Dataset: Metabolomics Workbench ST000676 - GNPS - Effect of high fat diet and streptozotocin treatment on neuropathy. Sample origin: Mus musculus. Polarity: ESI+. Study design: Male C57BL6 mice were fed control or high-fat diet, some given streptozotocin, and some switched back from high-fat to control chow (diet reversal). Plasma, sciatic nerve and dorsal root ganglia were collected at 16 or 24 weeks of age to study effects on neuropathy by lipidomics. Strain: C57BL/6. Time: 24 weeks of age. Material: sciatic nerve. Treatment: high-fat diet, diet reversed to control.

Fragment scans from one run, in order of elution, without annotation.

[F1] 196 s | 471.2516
strong (>30%): 413.267 471.254
medium (5-30%): 328.291 436.300
weak (<5%): 59.063 301.126 301.143 327.292 329.238 394.254 411.261 454.226 454.289 454.318

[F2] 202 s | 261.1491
strong (>30%): 98.975 141.007 158.999 159.031 160.005 244.203
medium (5-30%): 55.063 99.977 140.002 208.173 244.120
weak (<5%): 159.067 160.028

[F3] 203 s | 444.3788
strong (>30%): 444.378
medium (5-30%): 59.062 323.218 324.226 427.374
weak (<5%): 88.109 185.122 225.211 311.289 395.343 409.303 409.363 427.235 427.343

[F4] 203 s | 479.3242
strong (>30%): 88.112
medium (5-30%): 89.116 479.324
weak (<5%): 59.063 88.075 167.046 419.360

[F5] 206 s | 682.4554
strong (>30%): 637.340
medium (5-30%): 59.064 353.185 441.183 525.178 531.262 531.284 581.252 581.279 665.342
weak (<5%): 119.082 307.123 411.172 664.519

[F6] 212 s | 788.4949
strong (>30%): 184.072 603.533
medium (5-30%): 397.299 398.307
weak (<5%): 59.062 265.254 397.282 398.355 634.583 771.439 785.966 786.083

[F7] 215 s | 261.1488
strong (>30%): 98.976 158.999 201.033
medium (5-30%): 59.068 99.978 140.008 158.009 159.033 159.995 160.007 201.095 218.128 220.088 244.202

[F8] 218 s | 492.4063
strong (>30%): 102.128 492.403
weak (<5%): 60.083 102.093 124.997 149.022 163.013 363.170 391.287 433.269 433.286 490.782 490.821

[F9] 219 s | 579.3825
strong (>30%): 301.140
weak (<5%): 59.062 104.107 184.072 561.407

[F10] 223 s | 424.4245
strong (>30%): 424.424
medium (5-30%): 70.066 239.148 323.230 336.328 338.339 381.383 407.344
weak (<5%): 133.083 149.025 237.157 367.372 383.232 389.372

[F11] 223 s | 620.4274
strong (>30%): 620.427
medium (5-30%): 229.142 307.298 392.295 602.421
weak (<5%): 155.102 184.071 309.110 334.143 479.392 525.205 537.244 555.253 560.343

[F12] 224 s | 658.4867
strong (>30%): 658.491
medium (5-30%): 177.090
weak (<5%): 133.065 221.112 459.253 459.291 598.198 656.266

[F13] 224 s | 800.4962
strong (>30%): 800.494
medium (5-30%): 149.022 391.283 392.285 393.289
weak (<5%): 59.062 150.027 167.031 261.150 279.156 280.161 409.302 685.625 740.484

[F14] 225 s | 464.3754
strong (>30%): 447.288 464.382
medium (5-30%): 74.097 423.324
weak (<5%): 86.095 124.999 181.025 184.074 292.301 429.085 429.288 446.302 447.346 447.397

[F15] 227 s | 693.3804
strong (>30%): 693.377
medium (5-30%): 413.265 414.267 415.275 578.520
weak (<5%): 59.063 301.141 302.142 303.146 577.519 633.308 635.319 676.456 691.198

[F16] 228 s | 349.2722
strong (>30%): 349.271
weak (<5%): 71.060 86.098 87.104 98.981 113.061 149.021 296.914 314.279 314.928 331.171 331.948 332.002 332.288

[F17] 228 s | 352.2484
strong (>30%): 74.098 352.245
medium (5-30%): 270.280 279.092
weak (<5%): 59.064 102.092 149.023 189.159 275.115 292.180 334.209 335.195 335.217 335.290

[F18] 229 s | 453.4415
strong (>30%): 453.439
medium (5-30%): 59.063 413.265 435.292 435.384 436.370
weak (<5%): 184.071 393.103 412.259 417.373 417.407 421.338 435.319 435.342

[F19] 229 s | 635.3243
strong (>30%): 635.328
medium (5-30%): 523.199 579.263 618.426
weak (<5%): 163.113 219.175 250.176 353.194 413.264 467.138 467.170 575.322 575.353 633.467

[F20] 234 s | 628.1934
strong (>30%): 355.067 371.100 628.194
medium (5-30%): 207.031 223.063 266.998 281.050 297.084 341.018 429.088 445.118 593.157 611.165
weak (<5%): 241.072

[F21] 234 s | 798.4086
strong (>30%): 391.283
medium (5-30%): 149.022 167.033 279.157 798.406
weak (<5%): 113.131 261.147 408.310

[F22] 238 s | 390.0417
strong (>30%): 297.270 297.284 329.305 329.886 348.985 355.247 355.279 373.313 373.334
medium (5-30%): 129.056 149.020 355.212 372.320 373.184

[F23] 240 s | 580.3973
strong (>30%): 301.140 302.144 563.368
medium (5-30%): 119.086
weak (<5%): 184.073 207.084 300.195 301.175 401.265 429.302 443.270 443.291 518.890 563.470

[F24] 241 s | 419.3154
strong (>30%): 365.321 383.331 419.317
medium (5-30%): 71.088 85.103 127.147 149.022 275.164 293.171 401.338
weak (<5%): 57.073 159.115 167.036 402.356

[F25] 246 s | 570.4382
strong (>30%): 177.091 570.442
medium (5-30%): 371.211
weak (<5%): 88.119 133.067 177.112 180.145 309.164 413.262 428.974 468.188 553.405 553.427 553.449

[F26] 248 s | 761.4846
strong (>30%): 219.173 761.483
medium (5-30%): 744.460
weak (<5%): 179.106 184.071 203.141 632.327 688.392

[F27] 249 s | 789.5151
strong (>30%): 789.522
medium (5-30%): 184.072 604.534
weak (<5%): 59.061 185.080 219.175 397.301 398.292 586.282 603.544 603.571 687.170 771.483 787.071

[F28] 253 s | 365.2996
strong (>30%): 279.154 320.295
medium (5-30%): 83.090 87.091 109.100 149.015 149.021 151.156 173.135 181.055 198.989 242.960 302.913 305.175

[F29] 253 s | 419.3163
strong (>30%): 149.022 419.317
medium (5-30%): 71.088 85.100 127.148 167.034 275.161 293.172 402.351
weak (<5%): 57.072 366.319 384.327 384.352 401.337

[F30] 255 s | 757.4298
strong (>30%): 757.434
weak (<5%): 59.063 184.068 219.172 367.206 367.252 413.270 414.262 479.401 603.521 697.355 698.504 713.306 739.529

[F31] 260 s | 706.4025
strong (>30%): 706.401
medium (5-30%): 88.112 184.071 413.267
weak (<5%): 301.147 316.180 427.280 428.287 547.468 591.505 591.532 646.232 646.292 689.446

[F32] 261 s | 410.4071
strong (>30%): 410.407
medium (5-30%): 132.136 149.023 150.025 151.026 336.322 393.289 393.391
weak (<5%): 168.035 169.039 262.980 322.312 336.343 393.368

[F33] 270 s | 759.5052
strong (>30%): 184.071 219.172 266.979 605.554
medium (5-30%): 177.128 429.078 518.204 600.496 686.424 718.149 742.461 742.537 750.750
weak (<5%): 657.109

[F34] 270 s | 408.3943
strong (>30%): 149.023 391.284
medium (5-30%): 167.033 279.159 408.391
weak (<5%): 57.072 71.087 113.132 261.148

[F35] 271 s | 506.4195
strong (>30%): 88.113 506.415
medium (5-30%): 102.127 321.021 377.101 447.342 489.225
weak (<5%): 59.066 105.069 200.943 377.089 489.288

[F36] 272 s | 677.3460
strong (>30%): 677.341
medium (5-30%): 184.072
weak (<5%): 59.063 287.111 338.337 339.341 339.357 340.349 398.290 420.262 617.244 646.436 660.413 675.140

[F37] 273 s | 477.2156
strong (>30%): 335.176 361.095 417.158
medium (5-30%): 215.140 223.050 271.204 279.112 305.033 477.220
weak (<5%): 159.079 193.039 213.164 243.173 343.087

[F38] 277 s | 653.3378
strong (>30%): 653.344
medium (5-30%): 447.170 597.112 622.313
weak (<5%): 353.194 391.101 413.280 453.108 566.240 595.471 608.314 643.264 643.289 643.313

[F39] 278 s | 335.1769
strong (>30%): 271.203 335.176
medium (5-30%): 149.021 223.050 243.172 277.142 279.111 279.125 283.149
weak (<5%): 159.078 205.036 241.189 256.186 281.127

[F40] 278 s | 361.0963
strong (>30%): 361.097
medium (5-30%): 163.072 215.147 223.044 223.055 240.991 279.113 297.138 301.141 305.037 305.131
weak (<5%): 91.057 223.080 231.021

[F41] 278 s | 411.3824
strong (>30%): 109.102 411.380
medium (5-30%): 127.111 393.359
weak (<5%): 67.056 102.128 137.134 203.186 259.203 267.264 311.268 351.261 353.323 394.386

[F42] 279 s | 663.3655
strong (>30%): 663.368
medium (5-30%): 605.326 621.312 622.315
weak (<5%): 59.062 495.260 509.176 509.206 548.465 551.328 565.238 565.260 605.299 621.351

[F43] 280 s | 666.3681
strong (>30%): 621.311 666.368
medium (5-30%): 509.187 565.247
weak (<5%): 223.052 271.205 279.113 335.177 433.156 453.122 664.250

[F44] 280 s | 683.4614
strong (>30%): 623.317 683.462
medium (5-30%): 510.187 511.192 566.251 567.249 622.313
weak (<5%): 59.062 336.184 337.182 454.129 455.126 509.190 621.315

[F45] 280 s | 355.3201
strong (>30%): 337.309 338.341
medium (5-30%): 109.105 149.026 267.266 295.193 303.307 321.315
weak (<5%): 57.074 95.085 111.082 247.245 249.257 321.332

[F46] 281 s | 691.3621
strong (>30%): 691.366
medium (5-30%): 71.062 301.142 413.268 576.500
weak (<5%): 70.049 184.072 254.253 308.301 576.476 576.543 629.322 640.783 643.295

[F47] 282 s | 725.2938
strong (>30%): 643.293 725.292
medium (5-30%): 624.311 684.236
weak (<5%): 102.128 103.131 622.317 623.314 641.256 683.224

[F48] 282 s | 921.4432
strong (>30%): 643.292 921.447
medium (5-30%): 301.142

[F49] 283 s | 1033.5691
strong (>30%): 413.266 643.290 1033.570

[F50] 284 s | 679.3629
strong (>30%): 679.363
medium (5-30%): 59.063 621.311
weak (<5%): 335.176 453.124 509.187 565.248 677.199

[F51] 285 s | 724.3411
strong (>30%): 622.313 623.314 683.229
medium (5-30%): 102.129 103.132 621.312
weak (<5%): 103.087 104.071 509.182 510.185 511.193 566.252 567.256 667.200

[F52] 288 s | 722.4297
strong (>30%): 102.128 621.310 722.425
weak (<5%): 279.113 335.176 433.153 453.124 509.185 565.246 720.121

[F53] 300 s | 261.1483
strong (>30%): 98.975 99.979 158.998 160.000 201.076
medium (5-30%): 59.062 140.003 141.005 141.017 151.072 160.033 201.054 220.084

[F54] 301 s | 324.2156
strong (>30%): 149.023 279.158 324.219
medium (5-30%): 205.083 279.093
weak (<5%): 86.099 88.115 121.029 181.071 223.104 223.152 279.113 289.175 306.287

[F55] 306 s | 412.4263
strong (>30%): 395.387 412.424
medium (5-30%): 59.063 88.114
weak (<5%): 100.117 119.084 297.281 305.109 353.368 371.153 377.282 377.373 395.302 395.326

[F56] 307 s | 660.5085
strong (>30%): 184.072 660.511
medium (5-30%): 643.417
weak (<5%): 119.085 125.001 270.312 519.435 519.466 545.452 643.563 658.471

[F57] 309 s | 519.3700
strong (>30%): 385.297 501.364 519.364
medium (5-30%): 87.054 129.051 129.101 239.238 301.144 413.264 458.948 501.340
weak (<5%): 81.069 123.120 135.081

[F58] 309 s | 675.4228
strong (>30%): 184.072 675.431
weak (<5%): 657.538

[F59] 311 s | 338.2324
strong (>30%): 59.063
medium (5-30%): 60.064 60.083 149.024 256.261 303.144 303.311 321.256 321.319
weak (<5%): 240.232 279.159 280.107 321.181 321.206

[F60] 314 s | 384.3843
strong (>30%): 384.386
medium (5-30%): 367.357
weak (<5%): 57.071 62.062 296.301 301.143 302.144 302.161 305.327 310.314 366.322 366.369
